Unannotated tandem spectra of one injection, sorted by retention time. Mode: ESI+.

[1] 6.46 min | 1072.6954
721.450   6; 1072.695   999

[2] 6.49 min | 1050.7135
86.064   158; 199.161   160; 227.158   302; 229.102   143; 245.171   151; 342.193   394; 352.239   237; 370.250   200
409.275   105; 455.282   654; 456.284   155; 465.328   218; 473.292   138; 483.338   323; 568.369   235; 578.416   132
586.381   137; 596.427   310; 597.430   135; 681.457   110; 699.467   999; 700.470   369; 709.513   170; 711.454   106
824.541   130; 937.628   186; 1032.702   137; 1050.712   852

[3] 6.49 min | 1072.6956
1072.695   999

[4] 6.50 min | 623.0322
287.935   40; 289.932   71; 331.944   105; 351.951   77; 393.964   191; 395.959   42; 413.970   133; 415.967   134
455.983   170; 457.978   50; 475.989   178; 477.986   366; 540.004   980; 541.005   110; 558.014   289; 623.032   999

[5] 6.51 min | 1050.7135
86.063   163; 199.163   175; 227.159   348; 229.101   124; 245.171   136; 342.193   388; 352.238   264; 370.250   230
409.273   139; 455.282   623; 456.283   163; 465.328   202; 473.292   124; 483.340   356; 568.369   255; 578.416   134
586.378   171; 596.427   340; 681.455   135; 685.450   173; 699.467   975; 700.470   401; 709.512   174; 824.540   154
937.625   184; 938.630   123; 1032.704   144; 1050.712   999

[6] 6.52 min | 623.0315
269.922   39; 289.930   52; 331.944   91; 351.951   84; 353.948   46; 393.963   193; 395.960   40; 413.971   131
415.966   125; 455.982   170; 457.976   50; 475.989   189; 477.986   330; 540.004   905; 541.006   77; 558.016   289
623.032   999

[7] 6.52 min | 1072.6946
1072.493   6; 1072.695   999

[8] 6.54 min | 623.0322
289.930   73; 290.915   44; 331.943   99; 351.950   84; 353.947   48; 393.965   205; 413.971   113; 415.966   115
455.983   201; 457.980   44; 475.989   203; 477.985   324; 540.004   867; 541.006   88; 558.016   298; 623.031   999

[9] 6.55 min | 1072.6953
1072.696   999

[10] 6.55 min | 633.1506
188.910   16; 194.982   12; 223.045   22; 224.046   14; 225.031   19; 284.994   17; 286.997   17; 299.062   13
301.043   14; 355.060   34; 356.060   14; 357.062   70; 359.056   13; 362.011   12; 630.059   13; 631.440   15
631.489   14; 633.149   999

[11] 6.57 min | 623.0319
289.931   61; 331.944   122; 351.951   72; 393.964   197; 413.972   118; 415.967   121; 455.983   179; 457.978   55
475.990   201; 477.986   344; 540.004   942; 541.008   97; 558.016   308; 623.031   999

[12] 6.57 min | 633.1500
80.914   7; 149.021   7; 223.044   23; 224.046   9; 225.043   24; 226.032   8; 227.023   8; 284.995   20
285.996   8; 286.992   18; 299.049   20; 300.050   13; 301.050   27; 355.059   36; 356.065   31; 357.060   63
358.057   17; 359.012   16; 359.054   8; 361.016   10; 362.020   7; 372.089   9; 630.491   8; 631.338   8
633.149   999

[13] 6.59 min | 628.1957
73.012   79; 149.021   63; 167.034   80; 223.045   462; 224.047   165; 225.027   282; 226.028   60; 255.216   95
266.986   126; 281.039   98; 283.249   87; 284.996   457; 285.994   56; 286.994   91; 297.070   57; 299.050   357
300.053   136; 355.061   999; 356.062   420; 357.059   180; 359.018   259; 360.022   93; 361.020   73; 371.091   202
372.090   107; 373.086   57; 429.081   125; 625.033   205

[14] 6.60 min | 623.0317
125.965   48; 287.936   40; 289.930   67; 291.926   47; 329.949   43; 331.944   99; 351.952   77; 393.964   234
413.970   160; 415.967   149; 455.984   209; 457.980   59; 475.991   223; 477.986   376; 478.984   43; 540.004   980
541.007   86; 558.016   322; 623.032   999

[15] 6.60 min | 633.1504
80.913   7; 167.033   9; 207.016   7; 223.044   14; 224.048   21; 225.029   26; 226.026   11; 227.023   12
268.980   9; 283.035   12; 284.997   16; 285.996   10; 286.995   18; 299.052   26; 300.050   25; 301.048   23
307.149   7; 355.059   40; 356.064   28; 357.059   57; 358.064   12; 359.060   9; 360.022   15; 361.015   12
631.406   9; 631.465   14; 633.149   999

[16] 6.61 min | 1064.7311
199.161   130; 227.158   286; 229.102   94; 245.169   115; 340.249   88; 342.193   299; 366.256   148; 384.268   185
409.277   107; 455.282   522; 456.284   118; 479.343   150; 497.356   275; 568.369   212; 586.382   115; 592.433   137
610.443   328; 611.444   103; 681.456   149; 699.467   999; 700.469   342; 723.529   166; 725.469   93; 838.560   103
951.646   189; 1046.721   144; 1047.725   90; 1064.732   875

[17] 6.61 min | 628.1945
73.012   87; 149.019   96; 223.046   503; 224.047   145; 225.025   259; 266.982   101; 281.040   119; 283.248   171
284.996   335; 285.997   70; 297.072   79; 299.048   516; 300.050   159; 301.049   155; 311.279   107; 355.061   999
356.061   375; 357.062   103; 358.065   74; 359.018   223; 360.021   166; 371.092   113; 372.092   131; 429.087   75
430.080   133; 625.034   405; 625.295   101; 626.565   99

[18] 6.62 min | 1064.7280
86.064   136; 199.162   184; 227.159   337; 229.101   115; 245.172   176; 342.193   426; 366.256   255; 384.268   221
409.279   113; 455.282   657; 456.283   187; 473.295   117; 479.347   174; 497.355   266; 568.370   221; 586.383   154
592.432   160; 610.443   315; 611.447   132; 685.452   106; 699.466   999; 700.468   385; 701.470   122; 705.518   112
838.556   134; 951.646   195; 1046.718   171; 1064.729   896

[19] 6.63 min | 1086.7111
1086.538   6; 1086.710   999

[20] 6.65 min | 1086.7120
1086.710   999

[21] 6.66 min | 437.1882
84.049   55; 229.138   69; 437.189   999

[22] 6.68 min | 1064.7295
86.065   129; 199.160   186; 227.158   371; 229.101   129; 340.248   136; 342.193   480; 366.257   126; 380.273   146
384.268   155; 455.281   753; 456.284   116; 479.345   125; 497.357   298; 522.361   117; 568.371   252; 586.379   128
610.443   304; 685.451   434; 686.454   223; 699.466   834; 700.472   388; 723.531   142; 838.556   126; 951.650   193
952.650   117; 1036.734   124; 1046.720   144; 1064.729   999

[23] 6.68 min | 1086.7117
1085.763   12; 1086.428   5; 1086.543   8; 1086.711   999

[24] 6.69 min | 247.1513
70.030   30; 83.029   36; 98.028   28; 107.031   130; 120.052   84; 124.060   999; 125.060   63; 148.064   288
149.064   34; 154.050   49; 165.092   64

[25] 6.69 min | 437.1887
84.047   80; 183.126   65; 229.139   168; 303.111   71; 437.186   999

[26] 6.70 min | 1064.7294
86.064   179; 199.162   145; 227.159   357; 229.101   262; 342.194   318; 360.205   117; 366.254   151; 384.262   140
437.273   114; 455.282   668; 456.286   144; 479.344   186; 497.357   332; 511.375   148; 568.369   197; 610.439   245
611.450   120; 685.452   625; 686.452   222; 699.467   644; 700.467   228; 723.532   157; 725.470   114; 838.559   127
951.640   131; 1046.719   154; 1047.717   120; 1064.729   999

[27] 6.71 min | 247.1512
70.029   36; 83.027   40; 98.029   38; 107.030   60; 120.053   89; 124.060   999; 125.063   45; 148.063   400
149.065   35; 154.050   54; 165.090   114; 189.093   37

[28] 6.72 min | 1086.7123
1085.757   21; 1086.712   999

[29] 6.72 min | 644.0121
255.218   288; 256.227   65; 283.251   999; 284.252   214; 285.253   62; 311.284   170; 312.284   115; 413.258   58
523.471   125; 545.441   59; 640.582   108; 641.590   145; 642.427   114; 644.011   84

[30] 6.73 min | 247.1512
83.026   62; 98.030   24; 107.030   66; 120.054   84; 124.060   999; 125.063   63; 148.064   233; 149.067   23
153.043   28; 154.050   156; 165.093   39; 189.095   39

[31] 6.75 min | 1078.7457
86.065   111; 199.162   109; 227.159   231; 229.102   131; 245.170   103; 342.194   348; 380.272   259; 398.283   159
409.278   123; 437.271   103; 455.282   591; 456.288   139; 473.291   112; 493.358   186; 511.372   266; 512.378   124
568.369   216; 586.382   127; 606.449   147; 624.457   362; 681.459   117; 699.468   999; 700.469   363; 701.474   108
737.546   150; 965.657   169; 1060.735   126; 1078.742   845

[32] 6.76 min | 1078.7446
86.064   113; 199.161   109; 227.159   244; 245.171   123; 342.193   355; 380.272   193; 398.284   192; 455.281   555
456.285   117; 473.294   115; 493.360   208; 511.370   223; 512.376   92; 568.371   201; 586.380   98; 606.446   159
624.458   330; 625.463   101; 681.457   104; 699.465   999; 700.471   387; 701.471   115; 737.544   149; 965.661   189
966.658   94; 1060.724   125; 1061.736   96; 1078.743   956

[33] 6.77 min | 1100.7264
1100.727   999

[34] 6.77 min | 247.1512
65.999   22; 83.027   47; 98.031   21; 107.031   22; 120.053   105; 124.060   999; 125.064   79; 148.063   197
149.069   22; 154.052   40; 165.093   116

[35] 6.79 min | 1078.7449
86.064   154; 199.162   130; 227.159   300; 229.101   100; 245.169   150; 340.249   120; 342.194   390; 380.270   214
398.282   202; 455.281   616; 456.284   149; 473.292   120; 493.360   160; 511.373   298; 568.369   200; 586.378   129
606.447   173; 624.456   328; 625.460   110; 681.453   109; 699.466   999; 700.471   385; 701.474   100; 737.544   176
852.570   126; 965.658   218; 1060.735   108; 1078.746   923

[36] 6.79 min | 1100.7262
1100.318   7; 1100.727   999; 1100.947   6

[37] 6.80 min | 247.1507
107.031   89; 120.053   72; 124.060   999; 125.063   28; 148.063   243; 149.063   20; 154.050   121; 165.092   62

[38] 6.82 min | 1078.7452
86.064   101; 199.163   126; 227.158   246; 229.101   117; 245.171   132; 342.193   231; 380.271   218; 398.283   154
455.282   613; 456.282   107; 473.293   96; 493.360   188; 494.362   83; 511.371   270; 512.375   86; 568.371   150
586.381   115; 606.442   103; 624.457   272; 625.462   100; 681.457   112; 699.467   999; 700.469   336; 737.543   135
965.663   141; 966.659   89; 1060.733   110; 1078.745   694

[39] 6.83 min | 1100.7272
1100.726   999

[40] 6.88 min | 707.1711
95.054   12; 194.981   22; 223.046   15; 224.048   17; 225.025   20; 225.050   17; 283.034   11; 299.046   18
300.050   31; 301.045   37; 355.059   34; 356.062   15; 357.060   41; 358.052   13; 359.019   13; 359.062   15
360.020   30; 361.016   26; 372.096   13; 373.082   16; 432.082   14; 537.487   117; 538.499   35; 551.503   13
704.465   16; 704.563   12; 707.171   999

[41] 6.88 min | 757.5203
186.102   46; 194.985   125; 564.512   32; 754.474   85; 755.502   52; 757.522   999

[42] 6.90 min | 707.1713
73.013   8; 223.049   24; 224.044   9; 225.038   19; 226.027   7; 281.039   11; 284.996   13; 285.998   13
298.067   7; 299.047   17; 300.049   14; 301.049   16; 311.281   7; 342.011   7; 343.005   7; 355.061   25
356.060   19; 357.059   52; 358.062   18; 359.022   14; 360.022   18; 361.019   17; 371.094   13; 373.089   7
431.079   12; 537.485   29; 538.488   17; 707.170   999

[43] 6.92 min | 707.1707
73.012   11; 123.090   9; 194.982   13; 223.047   20; 224.046   27; 225.025   16; 284.996   17; 285.999   12
286.996   17; 299.051   18; 300.051   15; 301.047   19; 355.060   38; 356.064   25; 357.058   65; 358.058   14
359.019   31; 360.018   9; 361.016   25; 371.089   11; 372.096   11; 373.089   7; 430.075   14; 431.084   9
537.481   37; 538.486   11; 551.504   8; 707.170   999

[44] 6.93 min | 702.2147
149.021   112; 167.032   100; 194.981   93; 223.047   407; 224.046   68; 225.027   145; 266.983   77; 267.985   66
281.036   151; 284.996   294; 285.999   51; 286.996   69; 297.067   129; 299.049   527; 300.053   85; 301.049   67
341.008   129; 342.008   66; 355.060   999; 356.061   345; 357.058   208; 359.021   430; 360.020   125; 361.014   54
371.092   185; 373.091   52; 429.080   198; 430.085   92

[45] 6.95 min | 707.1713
91.025   12; 167.030   18; 194.985   11; 223.045   29; 224.046   18; 225.024   11; 225.045   18; 268.977   15
284.999   14; 287.001   15; 299.063   25; 300.050   22; 301.047   20; 355.061   36; 356.066   25; 357.059   51
359.019   16; 361.020   36; 373.090   16; 431.076   19; 496.256   11; 537.485   48; 538.487   19; 551.335   15
607.385   13; 663.457   12; 705.469   11; 707.169   999

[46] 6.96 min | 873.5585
284.798   18; 495.264   15; 510.451   16; 631.329   62; 632.333   17; 645.346   59; 647.360   22; 873.558   999

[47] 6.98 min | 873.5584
299.245   23; 528.218   10; 631.328   55; 632.329   22; 645.346   60; 646.352   13; 786.545   10; 787.050   10
871.581   10; 873.557   999

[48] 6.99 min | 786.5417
157.076   22; 184.054   56; 194.982   76; 389.237   21; 551.332   21; 551.505   32; 663.460   22; 784.108   22
786.542   999

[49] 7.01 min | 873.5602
211.187   15; 509.451   15; 631.331   62; 632.342   21; 645.303   16; 645.345   47; 646.341   21; 873.559   999

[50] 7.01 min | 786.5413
124.059   44; 165.070   26; 194.983   70; 219.155   22; 284.805   29; 551.327   22; 551.506   35; 783.175   27
784.536   30; 786.539   999

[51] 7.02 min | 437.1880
80.917   58; 211.129   117; 305.130   54; 437.189   999

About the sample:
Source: Staphylococcus sp.
Acquired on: impact HD
Material: culture extract of skin isolate
Setting: human skin isolate
Extract: SPE HLB, 100% MeOH elution
Medium: TSB
Project: Human Skin Microbiome Isolates
MassIVE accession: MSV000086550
